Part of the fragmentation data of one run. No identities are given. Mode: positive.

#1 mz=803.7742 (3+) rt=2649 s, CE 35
Mass | RelativeIntensity
---: | ---:
508.2499 | 141
607.2939 | 235
608.3110 | 51
625.4538 | 62
727.4286 | 1000
791.9683 | 127
893.0892 | 684
893.7476 | 764
942.7451 | 473
943.6392 | 96
992.4636 | 194
1090.3047 | 74
1928.4835 | 73
1952.8337 | 171
1976.0216 | 41
1982.9161 | 53
1988.3702 | 172

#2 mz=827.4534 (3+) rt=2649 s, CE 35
Mass | RelativeIntensity
---: | ---:
508.2261 | 79
607.2758 | 143
625.4037 | 58
751.2156 | 691
928.8533 | 1000
929.7195 | 269
978.3400 | 294
979.2458 | 104
1027.8173 | 127
1937.7737 | 55
1967.2853 | 82
1992.7731 | 66

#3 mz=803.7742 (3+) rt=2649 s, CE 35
Mass | RelativeIntensity
---: | ---:
508.2604 | 100
607.3232 | 194
608.3181 | 57
625.4342 | 46
727.5054 | 835
792.2717 | 100
893.3355 | 1000
894.2587 | 230
942.8247 | 405
943.6707 | 112
992.4127 | 171
993.2372 | 50
1993.6952 | 52

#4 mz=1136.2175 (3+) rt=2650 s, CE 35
Mass | RelativeIntensity
---: | ---:
572.6306 | 91
874.7939 | 88
1070.2322 | 135
1081.1307 | 534
1109.8108 | 89
1118.2002 | 113
1217.2435 | 94
1243.7820 | 87
1329.0464 | 182
1440.5863 | 117
1441.3654 | 197
1469.0680 | 99
1812.6078 | 88
1931.9059 | 284
1947.2063 | 702
1974.9674 | 98
1979.8104 | 109
1981.3917 | 518
1988.4291 | 549
1991.7552 | 254
1995.7258 | 946
1998.2963 | 1000

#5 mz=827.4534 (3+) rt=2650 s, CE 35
Mass | RelativeIntensity
---: | ---:
508.1675 | 95
607.2697 | 141
608.3677 | 68
625.3716 | 58
751.4691 | 650
816.0929 | 72
928.9895 | 1000
929.7879 | 477
978.4402 | 218
979.2832 | 158
1028.0159 | 104
1028.8571 | 56
1126.4174 | 48
1993.5750 | 63
1995.6555 | 69

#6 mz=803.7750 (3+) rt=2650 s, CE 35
Mass | RelativeIntensity
---: | ---:
508.2314 | 161
607.2930 | 254
608.2817 | 61
625.3852 | 68
727.5186 | 1000
792.1944 | 139
893.0966 | 718
893.8069 | 987
942.8669 | 445
943.7471 | 121
992.3433 | 239
993.0814 | 54
1090.7197 | 74
1880.9602 | 87
1951.8851 | 52

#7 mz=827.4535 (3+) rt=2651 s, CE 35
Mass | RelativeIntensity
---: | ---:
508.2426 | 86
607.3258 | 158
608.3110 | 73
625.3867 | 52
751.4605 | 705
816.0943 | 90
928.9839 | 1000
929.8230 | 531
978.5506 | 331
979.4034 | 129
1027.9941 | 105
1028.7058 | 97
1895.3368 | 117

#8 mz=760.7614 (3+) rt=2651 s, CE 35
Mass | RelativeIntensity
---: | ---:
508.1855 | 144
607.2745 | 188
608.3515 | 64
625.3278 | 58
684.3275 | 986
749.1312 | 142
828.7981 | 1000
829.6529 | 101
878.3873 | 602
927.8016 | 249

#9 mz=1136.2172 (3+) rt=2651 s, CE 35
Mass | RelativeIntensity
---: | ---:
1099.5667 | 279
1116.4154 | 312
1120.4724 | 185
1864.9143 | 908
1878.9045 | 676
1901.4607 | 266
1910.0275 | 388
1941.9183 | 464
1944.0358 | 265
1946.7814 | 181
1949.2389 | 200
1954.9293 | 197
1958.7965 | 1000
1962.7767 | 801
1965.0353 | 357
1982.1389 | 375
1985.9528 | 267
1988.5875 | 280
1989.6077 | 544
1995.0129 | 616
1996.8517 | 682
1998.2963 | 219

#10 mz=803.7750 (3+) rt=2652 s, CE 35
Mass | RelativeIntensity
---: | ---:
508.2592 | 82
607.2615 | 160
608.3268 | 84
625.3593 | 53
727.7134 | 958
792.3255 | 88
893.4988 | 1000
894.1492 | 335
894.8289 | 92
942.5432 | 81
943.2741 | 439
944.2827 | 52
992.5372 | 179
993.3859 | 75
1090.6921 | 54
1955.2338 | 44

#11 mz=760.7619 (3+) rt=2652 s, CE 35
Mass | RelativeIntensity
---: | ---:
508.2777 | 126
607.2410 | 207
608.3232 | 56
625.3975 | 52
684.3522 | 1000
748.6428 | 47
749.3078 | 87
828.5963 | 593
829.2203 | 642
878.0900 | 270
878.7253 | 273
927.7998 | 185
928.5739 | 42
1025.9285 | 63
1949.5919 | 53
1974.8483 | 87
1983.7609 | 81
1986.9592 | 42

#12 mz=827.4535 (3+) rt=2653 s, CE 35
Mass | RelativeIntensity
---: | ---:
508.1890 | 93
509.2009 | 46
607.2533 | 184
608.3364 | 74
625.3777 | 60
751.3911 | 747
816.0260 | 75
928.9606 | 1000
929.8189 | 490
978.1025 | 54
978.8017 | 370
979.7371 | 55
1028.1433 | 150
1028.8833 | 54
1952.5763 | 122

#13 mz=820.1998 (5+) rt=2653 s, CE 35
Mass | RelativeIntensity
---: | ---:
672.1098 | 166
733.5503 | 133
744.6795 | 140
755.4717 | 256
782.9713 | 129
802.0751 | 341
805.6786 | 1000
907.3984 | 122
909.6170 | 371
910.2711 | 172
919.3940 | 281
924.1528 | 155
925.9280 | 296
926.6638 | 221
968.8400 | 173
974.7042 | 459
986.9547 | 121
992.6362 | 156
1010.6650 | 208
1920.6786 | 182
1973.7517 | 599
1994.0782 | 162

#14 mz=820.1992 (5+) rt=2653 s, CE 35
Mass | RelativeIntensity
---: | ---:
755.4133 | 164
802.2475 | 587
805.6656 | 1000
890.8138 | 138
909.8356 | 642
919.5093 | 323
920.1534 | 215
923.7808 | 242
926.2430 | 435
937.9961 | 161
943.6990 | 184
963.3830 | 164
968.8107 | 170
974.6853 | 583
975.4963 | 198
987.2313 | 134
993.2841 | 170
1010.8389 | 210
1963.8723 | 172
1974.9967 | 180
1983.3391 | 219
1997.1545 | 309

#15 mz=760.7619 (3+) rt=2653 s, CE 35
Mass | RelativeIntensity
---: | ---:
508.2175 | 137
509.2682 | 44
607.2811 | 222
608.3766 | 68
625.3781 | 59
684.5054 | 908
749.1212 | 117
828.8150 | 1000
829.6010 | 201
830.2557 | 56
878.0203 | 266
878.7663 | 368
927.8293 | 196
1026.2117 | 46

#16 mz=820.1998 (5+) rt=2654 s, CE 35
Mass | RelativeIntensity
---: | ---:
446.3211 | 114
751.9763 | 158
755.4213 | 244
802.1143 | 479
805.6717 | 963
891.0898 | 113
901.1741 | 185
905.7224 | 127
909.7715 | 623
919.5112 | 180
920.5276 | 178
923.5806 | 144
926.4525 | 339
944.2009 | 178
963.1587 | 107
970.3641 | 172
974.8361 | 601
987.4119 | 110
992.9246 | 142
1010.7234 | 130
1983.0686 | 222
1984.9999 | 1000

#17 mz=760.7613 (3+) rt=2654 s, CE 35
Mass | RelativeIntensity
---: | ---:
508.1790 | 126
509.2472 | 41
607.2892 | 183
608.4349 | 70
625.3970 | 46
684.5727 | 985
749.1652 | 94
828.8915 | 1000
829.7028 | 237
878.0342 | 137
878.7596 | 417
927.6306 | 98
928.3850 | 151
1026.3130 | 68
1982.4998 | 41

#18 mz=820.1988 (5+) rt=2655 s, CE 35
Mass | RelativeIntensity
---: | ---:
744.9324 | 235
752.2003 | 192
755.4579 | 552
783.1061 | 174
802.1013 | 375
802.8403 | 227
805.7604 | 1000
901.0261 | 163
909.5040 | 501
910.1243 | 304
919.7365 | 513
920.8540 | 157
923.7745 | 269
926.0644 | 314
926.9600 | 214
943.9793 | 237
969.7551 | 189
974.7112 | 593
987.1980 | 185
992.6202 | 225
1010.4630 | 215
1031.5630 | 157

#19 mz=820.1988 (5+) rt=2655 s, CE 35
Mass | RelativeIntensity
---: | ---:
446.3472 | 160
672.1633 | 245
751.7477 | 158
755.3755 | 257
802.2385 | 618
805.5533 | 1000
890.7837 | 193
900.9533 | 260
905.4378 | 367
909.6819 | 720
919.4551 | 546
920.5342 | 204
926.1169 | 492
926.7416 | 175
943.9382 | 166
962.9941 | 178
969.2961 | 238
974.7667 | 784
986.7751 | 255
1010.5063 | 192
1030.8691 | 181
1959.3621 | 284

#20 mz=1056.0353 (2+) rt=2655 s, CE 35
Mass | RelativeIntensity
---: | ---:
378.2229 | 168
738.2483 | 418
858.4510 | 106
938.3961 | 108
947.5094 | 120
956.7092 | 500
965.5515 | 273
966.1667 | 161
1173.5358 | 131
1275.0261 | 258
1331.5491 | 107
1373.6781 | 896
1374.7283 | 320
1488.7191 | 175
1504.7220 | 231
1646.7296 | 487
1647.7089 | 188
1715.7733 | 124
1733.8068 | 822
1734.9230 | 386
1884.7097 | 1000
1996.2454 | 200

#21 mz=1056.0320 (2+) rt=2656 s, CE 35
Mass | RelativeIntensity
---: | ---:
378.2441 | 147
465.2702 | 136
738.3029 | 262
858.5245 | 98
956.5488 | 288
957.1720 | 160
965.7200 | 394
1274.5480 | 212
1275.3892 | 196
1373.7198 | 1000
1374.8307 | 289
1488.6392 | 240
1489.9686 | 111
1504.7587 | 253
1646.6805 | 464
1647.7970 | 196
1733.7216 | 736
1734.7937 | 466
1944.0040 | 297
1971.9294 | 123
1982.3464 | 508
1995.7838 | 176

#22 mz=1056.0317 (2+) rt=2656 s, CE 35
Mass | RelativeIntensity
---: | ---:
378.2234 | 122
738.3579 | 236
947.4358 | 108
956.5712 | 225
965.5632 | 424
1005.4863 | 292
1274.3412 | 1000
1275.2649 | 160
1330.8329 | 185
1373.6011 | 742
1404.3883 | 204
1488.8500 | 206
1504.6683 | 226
1646.8080 | 289
1715.9230 | 134
1733.7411 | 814
1779.7269 | 120
1871.2795 | 265
1920.1395 | 121
1943.7401 | 152
1947.7257 | 102
1953.0048 | 149

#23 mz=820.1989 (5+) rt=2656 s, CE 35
Mass | RelativeIntensity
---: | ---:
752.1818 | 130
755.6320 | 277
772.5457 | 143
798.8947 | 194
802.2283 | 268
805.6646 | 704
858.7419 | 169
891.0920 | 186
901.3331 | 148
909.6979 | 753
919.4304 | 253
920.4546 | 206
926.1909 | 375
943.9533 | 130
948.2141 | 129
963.5909 | 169
974.7085 | 415
992.1618 | 129
1010.5518 | 187
1030.8594 | 184
1982.2902 | 142
1984.0145 | 1000

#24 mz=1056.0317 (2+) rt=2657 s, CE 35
Mass | RelativeIntensity
---: | ---:
378.1584 | 208
738.2996 | 443
739.3710 | 175
957.2893 | 436
965.5918 | 191
966.2159 | 485
1373.6974 | 711
1374.7869 | 961
1488.7461 | 212
1489.7941 | 219
1504.9252 | 264
1505.7864 | 203
1646.7401 | 363
1647.7601 | 427
1733.7380 | 479
1734.7848 | 1000
1735.9114 | 265
1913.7657 | 339
1946.2566 | 244
1951.8344 | 170
1959.3899 | 369
1966.4965 | 251

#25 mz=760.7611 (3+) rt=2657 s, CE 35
Mass | RelativeIntensity
---: | ---:
508.2251 | 108
607.2787 | 186
608.3144 | 76
625.4095 | 46
684.5557 | 1000
685.4333 | 44
749.2234 | 127
828.9449 | 998
829.7042 | 259
878.4601 | 418
879.0920 | 189
927.9597 | 229
928.6404 | 96
1026.4210 | 84
1995.2435 | 118

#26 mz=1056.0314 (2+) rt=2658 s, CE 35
Mass | RelativeIntensity
---: | ---:
378.2700 | 163
738.3312 | 366
767.6736 | 166
858.7003 | 185
956.7485 | 631
965.8135 | 589
1038.3903 | 189
1274.6583 | 165
1275.4301 | 220
1373.6691 | 1000
1374.7891 | 379
1488.7944 | 218
1504.6869 | 302
1646.7688 | 531
1647.7318 | 196
1733.8346 | 903
1734.7452 | 408
1934.1444 | 157
1959.6730 | 466
1962.2740 | 758
1970.9509 | 496
1972.2003 | 306

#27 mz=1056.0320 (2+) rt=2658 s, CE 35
Mass | RelativeIntensity
---: | ---:
378.2944 | 137
465.3406 | 97
738.3503 | 419
938.3865 | 123
947.6266 | 127
956.5488 | 329
965.5988 | 343
1005.4181 | 136
1273.7191 | 106
1274.3639 | 495
1331.1064 | 187
1373.7264 | 899
1488.7675 | 232
1504.7931 | 219
1646.7410 | 466
1715.7888 | 107
1733.7537 | 1000
1937.6754 | 131
1944.4095 | 134
1963.8728 | 587
1986.9954 | 346
1996.7703 | 84

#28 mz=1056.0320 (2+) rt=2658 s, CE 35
Mass | RelativeIntensity
---: | ---:
378.1462 | 190
738.3109 | 469
739.4093 | 205
956.8629 | 533
965.8490 | 661
966.6707 | 228
1373.7656 | 572
1374.7294 | 912
1375.8557 | 207
1488.8107 | 188
1504.7837 | 177
1505.7439 | 317
1646.7516 | 216
1647.8192 | 468
1648.8191 | 204
1733.8420 | 387
1734.8688 | 1000
1735.7672 | 194
1930.4562 | 401
1932.7257 | 193
1936.2152 | 292
1969.3386 | 263

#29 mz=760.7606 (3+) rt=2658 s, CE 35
Mass | RelativeIntensity
---: | ---:
409.1208 | 78
508.2823 | 82
607.2388 | 231
608.3307 | 74
625.4953 | 47
684.2869 | 807
748.9545 | 154
828.7615 | 1000
877.9958 | 254
878.6868 | 171
893.3279 | 81
927.7486 | 214
1025.8701 | 45
1781.4099 | 46
1903.0343 | 603
1914.8245 | 229
1920.4076 | 47
1931.5051 | 51
1993.8606 | 42
1999.6614 | 43

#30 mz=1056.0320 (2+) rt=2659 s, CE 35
Mass | RelativeIntensity
---: | ---:
378.3289 | 252
738.2437 | 323
739.3080 | 354
956.9320 | 213
957.6263 | 607
965.9052 | 228
966.6167 | 700
1373.7886 | 418
1374.6996 | 951
1375.6896 | 837
1490.5402 | 280
1505.8114 | 213
1506.7599 | 255
1647.8103 | 453
1648.8014 | 339
1733.7394 | 173
1734.8539 | 781
1735.7877 | 1000
1736.8612 | 160
1920.1786 | 156
1987.5231 | 240
1988.5077 | 174

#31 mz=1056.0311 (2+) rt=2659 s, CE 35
Mass | RelativeIntensity
---: | ---:
378.2599 | 187
465.2952 | 145
720.3876 | 87
738.3048 | 361
858.4790 | 91
947.5581 | 124
956.5403 | 330
965.5178 | 317
1005.2258 | 200
1016.8903 | 83
1173.6938 | 165
1274.1887 | 349
1274.9724 | 222
1330.9781 | 141
1373.6615 | 1000
1404.4805 | 93
1488.7115 | 210
1504.7283 | 226
1646.6471 | 415
1733.7937 | 896
1932.7683 | 111
1962.2804 | 89

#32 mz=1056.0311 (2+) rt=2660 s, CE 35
Mass | RelativeIntensity
---: | ---:
378.3173 | 204
738.2959 | 253
739.2728 | 172
867.7495 | 133
947.9124 | 156
957.0005 | 525
966.2358 | 473
1038.6064 | 151
1373.7400 | 465
1374.7311 | 805
1375.5831 | 224
1488.7826 | 150
1489.8252 | 171
1505.7799 | 216
1646.8114 | 206
1647.7889 | 389
1733.7594 | 303
1734.7595 | 1000
1735.8180 | 353
1941.1202 | 155
1963.2262 | 149
1986.7079 | 370

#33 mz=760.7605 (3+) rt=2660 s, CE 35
Mass | RelativeIntensity
---: | ---:
508.3238 | 108
607.2752 | 174
625.3905 | 48
684.2475 | 867
685.0697 | 55
749.0139 | 199
828.7771 | 1000
878.1360 | 294
878.8012 | 196
893.3107 | 76
927.5364 | 141
928.1396 | 128
1025.8589 | 76
1890.2496 | 107
1891.7589 | 159
1987.9310 | 75
1989.3801 | 62
1994.5477 | 43

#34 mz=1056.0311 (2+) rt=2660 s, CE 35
Mass | RelativeIntensity
---: | ---:
378.2099 | 196
738.2963 | 341
739.2859 | 358
957.0474 | 277
957.6843 | 378
966.3462 | 800
1038.9888 | 182
1373.5865 | 351
1374.6548 | 893
1375.6740 | 591
1489.7207 | 212
1490.6611 | 235
1505.8438 | 285
1506.8994 | 171
1647.7434 | 452
1648.7474 | 474
1733.8499 | 227
1734.8553 | 1000
1735.8107 | 918
1967.6116 | 261
1973.5808 | 185
1999.6595 | 182

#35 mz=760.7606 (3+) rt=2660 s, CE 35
Mass | RelativeIntensity
---: | ---:
398.3435 | 44
616.6041 | 49
742.7904 | 60
978.5129 | 56
1029.1194 | 67
1038.9324 | 48
1799.0764 | 636
1801.2142 | 90
1830.6747 | 76
1872.0609 | 52
1886.4664 | 47
1894.7748 | 45
1930.2205 | 151
1951.1819 | 1000
1957.0281 | 130
1962.8127 | 224
1964.3732 | 503
1967.4945 | 72
1970.3098 | 58
1977.6727 | 60
1995.3590 | 137
1996.3302 | 55

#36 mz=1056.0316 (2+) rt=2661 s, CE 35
Mass | RelativeIntensity
---: | ---:
738.3319 | 495
739.3505 | 273
948.1820 | 181
957.0138 | 320
957.7340 | 456
965.8615 | 378
966.7186 | 662
1038.9064 | 171
1373.7245 | 454
1374.7698 | 1000
1375.6862 | 554
1489.8767 | 230
1505.7882 | 236
1506.6874 | 200
1647.7738 | 376
1648.8182 | 360
1733.8409 | 201
1734.8031 | 623
1735.8319 | 947
1736.8392 | 175
1929.1820 | 174
1980.6238 | 380

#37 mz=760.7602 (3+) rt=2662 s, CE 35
Mass | RelativeIntensity
---: | ---:
508.1488 | 137
607.3996 | 229
625.3444 | 47
684.1810 | 650
748.9875 | 100
801.2545 | 50
828.6591 | 1000
878.1400 | 420
893.1445 | 59
927.5098 | 154
928.3244 | 47
961.8498 | 41
1025.7030 | 102
1885.1667 | 264
1910.2128 | 95
1942.4583 | 66
1966.9340 | 78
1987.0118 | 202
1991.1125 | 233

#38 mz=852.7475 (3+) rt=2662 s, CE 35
Mass | RelativeIntensity
---: | ---:
808.6783 | 129
880.5450 | 375
913.8640 | 81
918.1254 | 135
975.6130 | 84
989.6447 | 104
993.5302 | 85
1026.6294 | 121
1161.6841 | 162
1911.2952 | 83
1929.7302 | 112
1935.9840 | 112
1947.7179 | 302
1956.9974 | 620
1972.8943 | 1000
1977.9674 | 154
1981.0948 | 593
1982.3835 | 159
1983.2805 | 100
1984.8865 | 197
1991.0372 | 266
1995.1039 | 125

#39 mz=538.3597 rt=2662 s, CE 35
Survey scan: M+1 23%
Mass | RelativeIntensity
---: | ---:
310.1428 | 188
395.2839 | 235
423.2468 | 1000

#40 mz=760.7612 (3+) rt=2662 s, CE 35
Mass | RelativeIntensity
---: | ---:
1934.4764 | 48
1964.4606 | 185
1969.1759 | 46
1973.9940 | 43
1977.6945 | 56
1982.8899 | 165
1987.9832 | 92
1988.6727 | 615
1990.2413 | 1000
1995.0345 | 42
1998.9716 | 116

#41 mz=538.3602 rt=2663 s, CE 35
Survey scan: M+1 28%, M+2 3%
Mass | RelativeIntensity
---: | ---:
310.1896 | 158
395.2589 | 235
423.2330 | 1000

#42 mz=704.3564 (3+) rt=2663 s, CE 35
Mass | RelativeIntensity
---: | ---:
678.7938 | 155
687.4539 | 155
738.3922 | 77
814.9784 | 60
824.0174 | 108
838.6151 | 59
850.8572 | 54
858.5694 | 139
867.4312 | 177
868.1846 | 81
956.4761 | 262
957.2145 | 50
965.4315 | 1000
966.0771 | 675
1845.3674 | 57
1900.6405 | 114
1902.4485 | 52
1909.7223 | 63
1917.0793 | 504
1962.4066 | 57
1973.5836 | 66
1989.0511 | 89

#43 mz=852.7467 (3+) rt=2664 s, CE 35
Mass | RelativeIntensity
---: | ---:
609.8533 | 215
779.6868 | 144
782.5377 | 144
806.3807 | 159
808.5510 | 317
831.4204 | 172
880.4694 | 626
918.1537 | 151
990.1415 | 292
1026.5513 | 215
1054.6057 | 188
1121.4606 | 201
1143.6040 | 170
1161.6055 | 199
1895.6810 | 1000
1947.1224 | 548
1977.9290 | 282
1981.6697 | 615
1988.4730 | 176
1989.8953 | 146
1994.6676 | 206
1995.5940 | 796

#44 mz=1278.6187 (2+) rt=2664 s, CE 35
Mass | RelativeIntensity
---: | ---:
875.5221 | 143
893.4529 | 95
958.6427 | 168
1017.7113 | 118
1026.6796 | 705
1089.6196 | 147
1105.1279 | 186
1148.7622 | 1000
1152.5886 | 280
1153.2904 | 161
1161.7925 | 399
1203.0679 | 200
1212.3003 | 318
1218.5690 | 292
1221.2059 | 121
1260.6543 | 157
1261.3342 | 182
1338.6722 | 352
1467.5035 | 97
1663.7351 | 354
1664.7789 | 95
1965.1302 | 531

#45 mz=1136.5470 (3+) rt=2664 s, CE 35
Mass | RelativeIntensity
---: | ---:
908.3530 | 106
966.2968 | 76
1086.9343 | 135
1200.2957 | 75
1224.5667 | 75
1320.4706 | 81
1326.5153 | 75
1342.5291 | 77
1353.7030 | 125
1358.8774 | 84
1590.5380 | 103
1867.3920 | 94
1939.1149 | 1000
1941.9690 | 200
1952.7240 | 103
1956.7316 | 180
1964.5834 | 106
1971.6736 | 194
1982.9080 | 173
1985.8947 | 372
1992.9496 | 186
1995.3248 | 76

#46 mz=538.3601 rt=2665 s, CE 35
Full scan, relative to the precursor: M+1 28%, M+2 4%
Mass | RelativeIntensity
---: | ---:
310.2067 | 182
395.3369 | 248
423.2673 | 1000

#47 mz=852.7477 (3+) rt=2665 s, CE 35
Mass | RelativeIntensity
---: | ---:
780.0124 | 62
806.5856 | 99
809.1921 | 53
813.5421 | 48
816.6683 | 95
822.1176 | 59
840.8609 | 129
880.3420 | 82
1178.4871 | 62
1910.7567 | 78
1916.4288 | 518
1933.6023 | 275
1950.3961 | 204
1964.6227 | 335
1965.8845 | 87
1966.8088 | 76
1975.2771 | 151
1976.9452 | 53
1984.8972 | 221
1992.8499 | 120
1994.0784 | 754
1997.9794 | 1000

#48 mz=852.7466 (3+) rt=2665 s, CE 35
Mass | RelativeIntensity
---: | ---:
768.9285 | 54
802.6632 | 45
808.5262 | 114
823.9336 | 41
835.2012 | 50
880.6632 | 149
1026.7678 | 130
1054.8906 | 120
1105.4874 | 73
1143.6931 | 44
1161.4835 | 65
1162.2582 | 118
1212.6971 | 51
1756.4955 | 50
1922.0055 | 49
1927.8578 | 65
1943.4205 | 103
1961.8435 | 47
1974.9413 | 1000
1977.1901 | 54
1986.7653 | 152
1998.1442 | 168

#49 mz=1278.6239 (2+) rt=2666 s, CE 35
Mass | RelativeIntensity
---: | ---:
875.4200 | 344
1026.8247 | 957
1089.5034 | 279
1105.6702 | 176
1143.8468 | 154
1148.8602 | 1000
1152.6409 | 263
1153.3120 | 135
1161.7341 | 688
1194.3243 | 179
1200.4885 | 197
1203.3724 | 307
1212.2664 | 602
1218.5276 | 441
1260.8950 | 343
1338.5167 | 288
1663.7430 | 295
1664.8031 | 134
1692.8735 | 201
1890.8671 | 177
1935.6926 | 168
1996.2909 | 229

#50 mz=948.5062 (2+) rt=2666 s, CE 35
Mass | RelativeIntensity
---: | ---:
470.2943 | 469
875.1122 | 65
891.9991 | 111
896.1094 | 67
1131.6064 | 83
1188.9225 | 61
1409.5140 | 52
1410.6471 | 42
1426.8214 | 1000
1427.7994 | 628
1428.8555 | 86
1889.5085 | 111

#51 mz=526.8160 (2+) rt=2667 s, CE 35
Mass | RelativeIntensity
---: | ---:
342.3384 | 104
404.7632 | 99
405.4186 | 55
447.4871 | 268
461.4534 | 1000
517.8325 | 126
711.4968 | 478
712.5623 | 92
921.7082 | 44

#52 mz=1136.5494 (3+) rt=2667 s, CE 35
Mass | RelativeIntensity
---: | ---:
964.8901 | 77
1010.2827 | 83
1092.8669 | 94
1389.3330 | 86
1439.0265 | 85
1761.4545 | 195
1868.8453 | 208
1911.0690 | 240
1919.3376 | 76
1937.5844 | 92
1944.8527 | 1000
1953.3192 | 106
1959.2645 | 130
1966.1600 | 397
1968.4867 | 598
1969.6036 | 789
1973.9796 | 83
1975.0095 | 263
1976.3287 | 490
1979.3792 | 107
1995.4725 | 109
1996.9363 | 186

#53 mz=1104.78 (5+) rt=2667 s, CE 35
Mass | RelativeIntensity
---: | ---:
821.5309 | 192
822.4758 | 194
953.7710 | 188
969.4147 | 451
1074.5333 | 239
1077.4377 | 281
1078.0720 | 341
1133.3748 | 177
1137.5325 | 1000
1290.8820 | 182
1292.1699 | 969
1292.7891 | 356
1330.2191 | 297
1330.8544 | 319
1340.9884 | 307
1484.0049 | 329
1517.0741 | 258
1868.2263 | 210
1908.3180 | 266
1930.9949 | 352
1967.8607 | 698
1968.8508 | 293

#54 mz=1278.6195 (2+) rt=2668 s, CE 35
Mass | RelativeIntensity
---: | ---:
714.4250 | 228
875.5729 | 262
1026.6523 | 801
1089.6936 | 235
1096.2421 | 353
1105.4375 | 385
1143.8196 | 232
1148.7769 | 1000
1161.8909 | 524
1203.3077 | 267
1212.4492 | 393
1218.5059 | 308
1260.8848 | 372
1338.5447 | 460
1467.6278 | 261
1663.6335 | 275
1956.9454 | 696
1982.5082 | 286
1983.1241 | 309
1988.6339 | 463
1990.6388 | 637
1997.0369 | 624

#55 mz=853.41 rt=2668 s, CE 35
Mass | RelativeIntensity
---: | ---:
428.1509 | 315
505.3911 | 394
553.2920 | 318
585.6098 | 427
607.6419 | 336
624.2432 | 302
649.2921 | 676
652.2833 | 284
660.9941 | 1000
704.8959 | 336
731.8603 | 307
753.3654 | 437
761.0776 | 310
787.7863 | 317
790.5843 | 435
796.8101 | 474
806.7595 | 506
808.5120 | 958
820.8055 | 958
835.2109 | 872
836.2761 | 731
841.5508 | 480

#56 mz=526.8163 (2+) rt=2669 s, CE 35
Mass | RelativeIntensity
---: | ---:
342.2337 | 124
404.8715 | 132
447.5171 | 271
461.4579 | 1000
504.1496 | 52
517.9940 | 125
711.4709 | 438
712.6090 | 112

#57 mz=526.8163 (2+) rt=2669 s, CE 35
Mass | RelativeIntensity
---: | ---:
342.2751 | 97
404.8193 | 118
447.5654 | 225
461.5453 | 1000
504.0403 | 43
518.1260 | 133
711.5121 | 359
712.4744 | 105

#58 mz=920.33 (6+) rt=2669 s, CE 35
Mass | RelativeIntensity
---: | ---:
804.6138 | 110
816.4479 | 183
1078.8337 | 87
1087.9686 | 350
1088.7168 | 109
1123.1870 | 176
1124.1377 | 105
1179.9774 | 99
1223.6940 | 101
1832.9838 | 98
1891.3846 | 170
1918.8624 | 82
1935.0813 | 129
1936.8123 | 91
1938.3873 | 249
1940.1857 | 104
1958.2245 | 112
1960.6505 | 1000
1989.6964 | 149
1991.2252 | 180
1993.8446 | 798
1999.5955 | 79

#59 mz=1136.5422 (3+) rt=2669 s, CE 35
Mass | RelativeIntensity
---: | ---:
969.7115 | 157
1097.0336 | 175
1100.4309 | 464
1105.0562 | 233
1178.2070 | 260
1178.8112 | 187
1253.7006 | 179
1283.1488 | 237
1292.0079 | 161
1306.4995 | 158
1346.2869 | 350
1347.0959 | 191
1395.1627 | 273
1855.8820 | 374
1949.4991 | 1000
1957.5291 | 158
1959.0455 | 172
1976.7643 | 763
1979.7594 | 545
1988.2245 | 250
1988.8801 | 168
1993.3820 | 327

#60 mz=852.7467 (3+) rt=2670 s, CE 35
Mass | RelativeIntensity
---: | ---:
770.4034 | 68
818.8121 | 63
841.0001 | 70
842.5234 | 82
880.6346 | 163
986.7043 | 72
1026.5808 | 91
1027.3678 | 101
1054.6069 | 68
1153.0374 | 58
1162.2509 | 86
1212.0493 | 99
1878.7458 | 269
1910.2743 | 135
1916.7634 | 59
1955.6917 | 84
1972.4132 | 1000
1974.2239 | 91
1983.6542 | 68
1988.2145 | 82
1990.5250 | 328
1992.7170 | 95

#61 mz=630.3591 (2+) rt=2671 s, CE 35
Mass | RelativeIntensity
---: | ---:
437.9575 | 89
494.5527 | 1000
508.3226 | 90
550.6822 | 85
551.6384 | 74
564.9602 | 83
565.5922 | 59
574.1231 | 604
576.4683 | 64
599.4285 | 54
600.0699 | 98
608.4537 | 120
609.1728 | 75
612.3755 | 48
621.6470 | 552
667.3842 | 193
668.3475 | 59
911.4573 | 74
980.7385 | 62
998.6331 | 98
999.5242 | 49
1111.7999 | 55

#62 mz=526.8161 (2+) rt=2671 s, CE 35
Mass | RelativeIntensity
---: | ---:
211.1083 | 44
342.2756 | 124
404.8923 | 159
447.4764 | 267
461.4524 | 1000
504.0858 | 43
517.8387 | 111
711.4836 | 416
712.4346 | 94
799.6205 | 42

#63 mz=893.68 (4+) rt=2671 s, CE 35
Mass | RelativeIntensity
---: | ---:
725.9385 | 74
1006.1741 | 74
1106.9055 | 85
1416.9257 | 72
1785.6779 | 126
1797.9728 | 332
1840.9226 | 97
1933.0575 | 127
1939.9506 | 167
1943.4232 | 539
1948.1244 | 111
1960.6066 | 1000
1961.8629 | 314
1969.1371 | 496
1973.8373 | 81
1976.2297 | 990
1980.0046 | 147
1984.5872 | 124
1985.4781 | 75
1990.2747 | 106
1997.6244 | 279
1999.6536 | 119

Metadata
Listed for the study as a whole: food metagenome, blank sample
Acquired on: LTQ-FT (Thermo Fisher Scientific)
Sample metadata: organism: food metagenome; food: Pork hum
Data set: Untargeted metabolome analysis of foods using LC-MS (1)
